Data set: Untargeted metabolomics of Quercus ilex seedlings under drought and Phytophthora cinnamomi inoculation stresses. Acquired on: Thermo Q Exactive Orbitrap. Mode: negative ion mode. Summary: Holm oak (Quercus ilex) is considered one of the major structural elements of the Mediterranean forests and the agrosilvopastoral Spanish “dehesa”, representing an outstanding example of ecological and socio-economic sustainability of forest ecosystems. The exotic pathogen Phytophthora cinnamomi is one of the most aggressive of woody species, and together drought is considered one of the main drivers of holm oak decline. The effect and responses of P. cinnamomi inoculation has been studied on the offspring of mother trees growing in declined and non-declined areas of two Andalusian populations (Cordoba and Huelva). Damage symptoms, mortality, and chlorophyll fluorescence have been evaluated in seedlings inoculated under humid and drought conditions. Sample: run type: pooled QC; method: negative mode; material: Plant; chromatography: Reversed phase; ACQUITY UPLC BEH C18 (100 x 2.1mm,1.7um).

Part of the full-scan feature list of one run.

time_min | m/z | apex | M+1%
6.65 | 489.268 | 1.8e6 | 28
6.65 | 487.161 | 1.6e6 | 31
6.65 | 565.249 | 1.2e6 | 29
6.65 | 457.171 | 1.0e6 | 20
6.65 | 393.176 | 4.6e6 | 20
6.65 | 461.164 | 4.2e6 | 18
6.65 | 421.280 | 2.4e6 | -
6.65 | 475.180 | 1.1e6 | 22
6.65 | 407.192 | 9.8e5 | 23
6.65 | 445.149 | 7.7e5 | -
6.66 | 221.079 | 5.8e6 | 10
6.66 | 130.944 | 5.8e6 | -
6.66 | 157.087 | 5.1e6 | 9
6.66 | 263.129 | 2.1e6 | 18
6.66 | 297.074 | 1.5e6 | -
6.66 | 289.066 | 1.2e6 | -
6.66 | 213.113 | 1.0e6 | -
6.66 | 319.056 | 1.0e6 | -
6.66 | 627.135 | 2.1e6 | 42
6.66 | 265.105 | 1.9e6 | -
6.66 | 216.928 | 8.7e5 | -
6.67 | 419.228 | 4.7e6 | 25
6.67 | 341.100 | 8.2e5 | -
6.67 | 535.202 | 8.1e5 | 30
6.67 | 569.222 | 1.0e6 | 37
6.67 | 421.208 | 8.6e5 | -
6.68 | 573.234 | 1.0e6 | 31
6.68 | 130.944 | 6.4e6 | -
6.68 | 547.239 | 3.2e6 | 29
6.69 | 509.223 | 5.8e6 | 27
6.69 | 503.177 | 1.0e6 | 29
6.69 | 254.926 | 8.8e5 | -
6.69 | 645.273 | 2.7e6 | 29
6.69 | 445.244 | 2.2e6 | 25
6.69 | 113.556 | 8.2e5 | -
6.69 | 519.114 | 8.2e5 | 23
6.69 | 112.420 | 8.1e5 | -
6.70 | 415.197 | 1.7e6 | 26
6.70 | 551.176 | 1.0e6 | 26
6.70 | 597.124 | 2.0e6 | 32
6.70 | 89.024 | 1.8e6 | -
6.71 | 384.935 | 4.8e6 | 8
6.71 | 431.192 | 4.4e6 | 23
6.71 | 495.162 | 1.7e6 | 25
6.71 | 341.124 | 8.3e5 | -
6.71 | 489.176 | 8.0e5 | 30
6.71 | 585.179 | 6.0e6 | 25
6.71 | 553.229 | 4.1e6 | 32
6.71 | 585.234 | 2.6e6 | 34
6.71 | 417.176 | 2.5e6 | 19
6.71 | 569.163 | 1.7e6 | 24
6.71 | 621.216 | 1.4e6 | 36
6.71 | 471.187 | 1.3e6 | 24
6.71 | 520.909 | 1.1e6 | -
6.72 | 511.239 | 6.3e6 | 24
6.72 | 463.218 | 2.8e6 | 25
6.72 | 535.239 | 1.7e6 | 29
6.72 | 581.187 | 1.6e6 | 38
6.72 | 523.218 | 1.3e6 | 23
6.73 | 585.158 | 8.5e5 | -
6.73 | 471.166 | 4.0e6 | 28
6.73 | 579.227 | 2.2e6 | 30
6.73 | 643.239 | 1.6e6 | 35
6.73 | 387.166 | 1.3e6 | 28
6.73 | 317.160 | 1.0e6 | 22
6.74 | 491.284 | 6.2e6 | 25
6.74 | 523.239 | 1.2e6 | 23
6.74 | 423.296 | 5.1e6 | 26
6.74 | 461.164 | 3.2e6 | 21
6.74 | 92.956 | 3.1e6 | -
6.74 | 972.561 | 9.6e5 | 42
6.75 | 888.557 | 6.8e6 | 49
6.75 | 908.516 | 2.1e6 | 61
6.75 | 293.049 | 2.0e6 | 10
6.75 | 93.069 | 1.8e6 | -
6.75 | 93.067 | 1.5e6 | -
6.75 | 790.577 | 1.4e6 | 59
6.75 | 531.206 | 1.2e6 | -
6.75 | 826.557 | 8.3e6 | 48
6.75 | 92.955 | 3.3e6 | -
6.76 | 853.576 | 1.8e6 | 53
6.76 | 185.118 | 5.4e6 | 12
6.76 | 112.982 | 2.5e6 | -
6.76 | 152.978 | 2.2e6 | -
6.76 | 495.187 | 1.1e6 | 26
6.76 | 902.564 | 8.3e5 | 61
6.76 | 511.218 | 7.9e5 | 41
6.77 | 521.259 | 9.0e6 | 28
6.77 | 497.166 | 3.9e6 | 27
6.77 | 549.255 | 2.5e6 | 33
6.77 | 501.176 | 2.3e6 | 36
6.78 | 922.532 | 3.4e6 | 55
6.78 | 589.248 | 1.3e6 | 31
6.78 | 443.192 | 8.1e5 | -
6.78 | 477.197 | 1.2e6 | 30
6.78 | 489.103 | 9.7e5 | 27
6.79 | 581.316 | 1.6e6 | 25
6.79 | 613.228 | 1.3e6 | 37
6.79 | 543.205 | 8.0e5 | 28
6.79 | 507.197 | 2.8e6 | -
6.79 | 395.147 | 1.4e6 | 17
6.79 | 603.244 | 9.8e5 | 41
6.79 | 467.323 | 8.6e5 | 34
6.80 | 477.234 | 2.9e6 | 22
6.80 | 585.233 | 2.5e6 | 36
6.80 | 631.239 | 1.6e6 | 38
6.80 | 417.176 | 1.4e6 | 23
6.81 | 505.230 | 1.0e6 | 22
6.81 | 619.164 | 7.8e5 | -
6.81 | 431.192 | 5.0e6 | 23
6.81 | 551.176 | 2.1e6 | 26
6.81 | 241.108 | 8.8e5 | -
6.82 | 445.169 | 9.5e6 | 21
6.82 | 509.223 | 6.4e6 | 27
6.82 | 557.260 | 1.2e6 | 29
6.82 | 587.250 | 9.2e5 | 45
6.83 | 493.208 | 1.1e6 | 25
6.83 | 429.153 | 1.0e6 | 25
6.83 | 214.145 | 1.3e6 | -
6.83 | 577.211 | 1.3e6 | 25
6.83 | 547.202 | 1.1e6 | 28
6.83 | 569.259 | 1.0e6 | 35
6.83 | 641.281 | 1.0e6 | 31
6.83 | 465.176 | 9.4e5 | 26
6.83 | 367.152 | 9.1e5 | 19
6.84 | 499.181 | 4.0e6 | 25
6.84 | 489.268 | 3.0e6 | 25
6.84 | 421.280 | 2.9e6 | 22
6.84 | 181.087 | 8.5e5 | -
6.84 | 503.213 | 8.0e5 | 29
6.85 | 555.244 | 7.6e5 | 40
6.85 | 583.218 | 1.4e6 | 32
6.85 | 645.274 | 8.7e5 | 31
6.86 | 419.192 | 2.5e6 | 21
6.86 | 495.164 | 1.7e6 | 27
6.86 | 579.207 | 1.2e6 | 34
6.87 | 577.286 | 3.3e6 | -
6.87 | 443.228 | 2.8e6 | 24
6.87 | 511.215 | 2.0e6 | 28
6.87 | 413.145 | 2.0e6 | 24
6.87 | 553.228 | 1.6e6 | 29
6.87 | 473.181 | 1.6e6 | 23
6.87 | 241.144 | 1.1e6 | -
6.87 | 591.138 | 9.6e5 | 32
6.87 | 557.163 | 3.0e6 | 24
6.87 | 641.167 | 8.8e5 | 32
6.87 | 625.249 | 8.5e5 | -
6.87 | 481.132 | 8.2e5 | -
6.88 | 609.124 | 1.7e6 | 31
6.88 | 621.273 | 1.5e6 | 28
6.88 | 583.239 | 1.2e6 | 33
6.88 | 547.239 | 8.0e5 | -
6.88 | 553.286 | 4.7e6 | 25
6.88 | 585.254 | 2.9e6 | 23
6.88 | 495.187 | 2.4e6 | 26
6.88 | 495.244 | 1.1e6 | 29
6.88 | 281.103 | 1.1e6 | 18
6.88 | 595.238 | 9.6e5 | 35
6.88 | 515.176 | 7.8e5 | 32
6.89 | 481.208 | 3.7e6 | 31
6.89 | 513.231 | 2.5e6 | 29
6.89 | 405.176 | 2.0e6 | 23
6.89 | 477.234 | 1.8e6 | -
6.89 | 595.201 | 1.4e6 | 30
6.89 | 529.192 | 1.1e6 | 33
6.89 | 517.132 | 9.9e5 | -
6.89 | 569.354 | 9.5e5 | -
6.90 | 495.150 | 8.0e6 | 26
6.90 | 475.124 | 9.7e5 | 32
6.90 | 607.200 | 7.8e5 | 31
6.90 | 585.218 | 4.6e6 | 26
6.90 | 571.239 | 1.3e6 | 31
6.91 | 489.104 | 2.5e6 | 28
6.91 | 130.944 | 6.4e6 | -
6.91 | 164.957 | 6.3e6 | -
6.91 | 271.061 | 5.1e6 | 18
6.91 | 445.169 | 4.4e6 | 20
6.91 | 523.218 | 1.8e6 | 31
6.91 | 535.275 | 1.1e6 | 21
6.91 | 653.244 | 8.9e5 | -
6.91 | 403.139 | 8.3e5 | 21
6.91 | 551.213 | 8.1e5 | 22
6.94 | 130.944 | 6.5e6 | -
6.94 | 509.223 | 2.6e6 | 32
6.94 | 443.132 | 1.8e6 | 24
6.94 | 329.139 | 1.4e6 | 20
6.94 | 509.145 | 1.3e6 | 31
6.94 | 578.289 | 9.3e5 | 19
6.94 | 551.271 | 1.7e6 | 26
6.94 | 539.155 | 8.2e5 | 36
6.94 | 509.242 | 8.0e5 | -
6.95 | 481.229 | 5.4e6 | 24
6.95 | 499.181 | 2.3e6 | 24
6.95 | 461.239 | 1.6e6 | 26
6.95 | 489.197 | 1.1e6 | 26
6.95 | 483.187 | 3.2e6 | 25
6.95 | 549.216 | 1.8e6 | 28
6.95 | 535.202 | 1.6e6 | -
6.95 | 439.291 | 9.4e5 | 26
6.95 | 459.187 | 9.1e5 | 22
6.96 | 537.234 | 1.8e6 | 32
6.96 | 711.395 | 1.3e6 | 43
6.96 | 589.247 | 8.5e5 | 21
6.96 | 573.179 | 8.9e6 | 24
6.96 | 521.260 | 7.2e6 | 27
6.96 | 491.283 | 6.9e6 | -
6.96 | 333.109 | 1.1e6 | 20
6.96 | 559.179 | 9.5e5 | 25
6.97 | 575.195 | 4.0e6 | -
6.97 | 461.203 | 2.3e6 | 25
6.97 | 489.268 | 1.8e6 | -
6.97 | 1017.657 | 2.2e6 | -
6.98 | 423.296 | 5.9e6 | 25
6.98 | 519.243 | 1.8e6 | 26
6.98 | 1001.641 | 1.1e6 | 62
6.98 | 593.129 | 8.4e6 | 31
6.98 | 479.192 | 3.0e6 | 30
6.98 | 939.641 | 2.8e6 | 52
6.98 | 492.287 | 1.7e6 | 19
6.98 | 576.199 | 1.1e6 | -
6.98 | 541.192 | 9.0e5 | 32
6.99 | 521.202 | 7.7e6 | 32
6.99 | 635.195 | 2.6e6 | 34
6.99 | 567.244 | 1.8e6 | 26
6.99 | 1035.616 | 1.3e6 | 62
6.99 | 1018.661 | 1.2e6 | 36
6.99 | 567.208 | 4.6e6 | 29
6.99 | 445.208 | 1.2e6 | 28
7.00 | 627.190 | 9.5e5 | 29
7.00 | 569.354 | 2.6e6 | 32
7.00 | 513.197 | 2.2e6 | 34
7.00 | 433.207 | 1.4e6 | 26
7.00 | 559.200 | 1.4e6 | 29
7.00 | 567.172 | 1.4e6 | 29
7.00 | 637.341 | 1.0e6 | 41
7.01 | 809.302 | 1.6e6 | 46
7.01 | 511.239 | 1.2e6 | 22
7.01 | 545.221 | 8.9e5 | 29
7.01 | 201.113 | 7.9e5 | -
7.01 | 183.102 | 9.8e6 | 12
7.01 | 523.239 | 1.3e6 | 32
7.01 | 251.090 | 1.3e6 | -
7.01 | 567.114 | 9.0e5 | 42
7.02 | 473.202 | 8.0e5 | 30
7.03 | 653.150 | 5.8e6 | 38
7.03 | 435.224 | 1.4e6 | 25
7.03 | 767.143 | 1.2e6 | 44
7.03 | 495.208 | 7.9e5 | 30
7.03 | 637.247 | 2.0e6 | 35
7.03 | 503.211 | 8.9e5 | 22
7.04 | 130.944 | 6.5e6 | -
7.04 | 463.218 | 1.1e6 | 25
7.04 | 667.237 | 8.2e5 | 29
7.04 | 491.192 | 6.3e6 | 31
7.04 | 112.982 | 3.0e6 | -
7.04 | 531.114 | 2.7e6 | 24
7.04 | 605.185 | 2.2e6 | 34
7.04 | 607.203 | 1.2e6 | 34
7.04 | 487.218 | 1.1e6 | 21
7.04 | 495.150 | 7.7e5 | 28
7.05 | 223.134 | 2.5e6 | 14
7.05 | 537.197 | 2.3e6 | 30
7.05 | 475.218 | 1.2e6 | 28
7.05 | 617.260 | 9.7e5 | 34
7.05 | 549.158 | 1.5e6 | 34
7.05 | 429.176 | 1.4e6 | 25
7.06 | 335.111 | 1.2e6 | -
7.06 | 289.106 | 1.0e6 | 16
7.06 | 365.100 | 8.1e5 | 23
7.06 | 445.244 | 1.0e7 | 25
7.06 | 623.140 | 6.9e6 | 35
7.06 | 587.195 | 6.9e6 | 25
7.06 | 513.231 | 3.8e6 | 21
7.06 | 737.133 | 1.9e6 | 41
7.06 | 571.179 | 1.3e6 | 27
7.06 | 441.191 | 1.3e6 | 26
7.07 | 583.166 | 4.1e6 | 27
7.07 | 273.077 | 4.0e6 | 19
7.07 | 497.166 | 2.8e6 | 25
7.07 | 387.069 | 1.1e6 | 23
7.07 | 651.154 | 9.3e5 | 34
7.07 | 509.179 | 9.2e5 | 31
7.07 | 605.153 | 9.0e5 | 33
7.07 | 497.201 | 7.7e5 | -
7.08 | 559.218 | 1.3e6 | 33
7.08 | 545.185 | 6.1e6 | 24
7.08 | 431.192 | 2.1e6 | 26
7.08 | 529.168 | 1.7e6 | 27
7.08 | 485.166 | 1.2e6 | 27
7.09 | 643.166 | 1.9e6 | 38
7.09 | 435.093 | 8.6e5 | 25
7.09 | 467.168 | 8.4e5 | 25
7.09 | 243.160 | 1.5e6 | 21
7.09 | 597.255 | 1.2e6 | 30
7.10 | 593.129 | 4.3e6 | 33
7.10 | 452.167 | 1.5e6 | 21
7.10 | 236.096 | 1.3e6 | -
7.10 | 619.260 | 1.2e6 | -
7.10 | 405.176 | 8.7e5 | 20
7.11 | 455.213 | 1.3e6 | 21
7.11 | 613.286 | 1.2e6 | 39
7.11 | 569.202 | 1.1e6 | 34
7.11 | 463.255 | 1.5e6 | 25
7.11 | 567.135 | 1.3e6 | 30
7.11 | 195.066 | 1.1e6 | -
7.12 | 511.218 | 1.6e6 | 26
7.13 | 567.338 | 4.1e6 | 28
7.13 | 581.187 | 1.2e6 | 27
7.13 | 481.229 | 1.2e6 | 26
7.13 | 543.208 | 6.4e6 | 26
7.13 | 659.270 | 4.0e6 | 38
7.13 | 611.195 | 2.4e6 | 29
7.14 | 573.218 | 2.8e6 | 32
7.14 | 635.326 | 1.6e6 | 30
7.14 | 809.302 | 1.6e6 | 45
7.14 | 523.239 | 2.4e6 | 26
7.14 | 508.211 | 1.9e6 | -
7.14 | 419.228 | 1.8e6 | 25
7.14 | 463.218 | 9.5e5 | 28
7.15 | 575.195 | 3.0e6 | 29
7.15 | 627.265 | 1.6e6 | 32
7.15 | 463.124 | 1.3e6 | 33
7.15 | 537.218 | 1.2e6 | 26
7.15 | 675.359 | 9.2e5 | 33
7.15 | 487.216 | 8.4e5 | -
7.15 | 201.113 | 1.5e6 | -
7.16 | 445.207 | 1.5e6 | 27
7.16 | 543.184 | 9.7e5 | 31
7.16 | 559.200 | 4.7e6 | 28
7.16 | 503.213 | 1.7e6 | 28
7.16 | 657.237 | 1.5e6 | 34
7.17 | 535.202 | 8.0e6 | 26
7.17 | 589.249 | 5.1e6 | 32
7.17 | 603.190 | 1.7e6 | 24
7.17 | 615.244 | 1.5e6 | 30
7.17 | 477.234 | 2.0e6 | -
7.18 | 441.137 | 5.6e6 | 19
7.18 | 112.982 | 3.1e6 | -
7.19 | 643.165 | 9.3e5 | 38
7.19 | 795.286 | 8.8e5 | 42
7.19 | 195.066 | 1.6e6 | 10
7.19 | 223.134 | 1.2e6 | -
7.19 | 495.245 | 8.8e5 | 36
7.20 | 545.222 | 2.7e6 | 29
7.20 | 525.233 | 2.4e6 | 28
7.20 | 601.228 | 1.2e6 | 37
7.20 | 531.113 | 1.0e6 | 28
7.20 | 471.150 | 8.0e5 | -
7.20 | 589.212 | 9.3e5 | 32
7.20 | 475.218 | 9.1e5 | -
7.21 | 521.223 | 3.6e6 | 29
7.21 | 611.270 | 1.6e6 | 38
7.21 | 209.094 | 8.2e5 | -
7.21 | 629.186 | 4.9e6 | 35
7.22 | 499.182 | 4.7e6 | 28
7.22 | 441.191 | 1.5e6 | 27
7.22 | 505.229 | 1.1e6 | 30
7.22 | 533.259 | 9.0e5 | -
7.23 | 407.301 | 2.6e6 | 24
7.23 | 423.072 | 1.1e6 | 25
7.23 | 595.239 | 1.9e6 | 33
7.23 | 549.233 | 8.8e5 | 33
7.24 | 483.200 | 1.5e6 | 28
7.24 | 579.174 | 1.1e6 | 31
7.24 | 639.135 | 8.6e5 | 40
7.24 | 545.200 | 2.4e6 | 28
7.24 | 707.122 | 8.7e5 | -
7.25 | 565.249 | 1.5e6 | 29
7.25 | 593.129 | 5.1e6 | 34
7.25 | 599.233 | 8.5e5 | 32
7.26 | 521.202 | 1.6e6 | 30
7.26 | 549.254 | 8.7e5 | 33
7.26 | 445.244 | 5.0e6 | 26
7.26 | 423.296 | 3.2e6 | 28
7.26 | 491.283 | 3.2e6 | 28
7.26 | 513.231 | 1.7e6 | 23
7.26 | 415.197 | 1.2e6 | 22
7.26 | 216.928 | 9.0e5 | -
7.26 | 389.181 | 7.8e5 | 22
7.27 | 384.935 | 8.2e6 | -
7.27 | 266.919 | 1.2e6 | -
7.27 | 553.228 | 8.1e5 | 34
7.27 | 130.944 | 8.0e6 | -
7.27 | 232.944 | 1.8e6 | -
7.27 | 226.927 | 8.0e5 | -
7.28 | 257.082 | 4.3e6 | 17
7.28 | 520.909 | 3.0e6 | 11
7.28 | 101.934 | 1.7e6 | -
7.28 | 254.926 | 1.3e6 | -
7.28 | 371.074 | 4.0e6 | 18
7.28 | 515.212 | 1.1e6 | 31
7.29 | 373.150 | 2.5e6 | -
7.29 | 441.137 | 8.1e5 | -
7.29 | 130.944 | 7.7e6 | -
7.29 | 651.135 | 1.4e6 | 32
7.29 | 623.140 | 1.1e6 | 30
7.30 | 625.286 | 6.9e6 | 36
7.30 | 663.263 | 3.4e6 | 35
7.30 | 693.248 | 9.3e5 | -
7.30 | 565.166 | 8.3e5 | 20
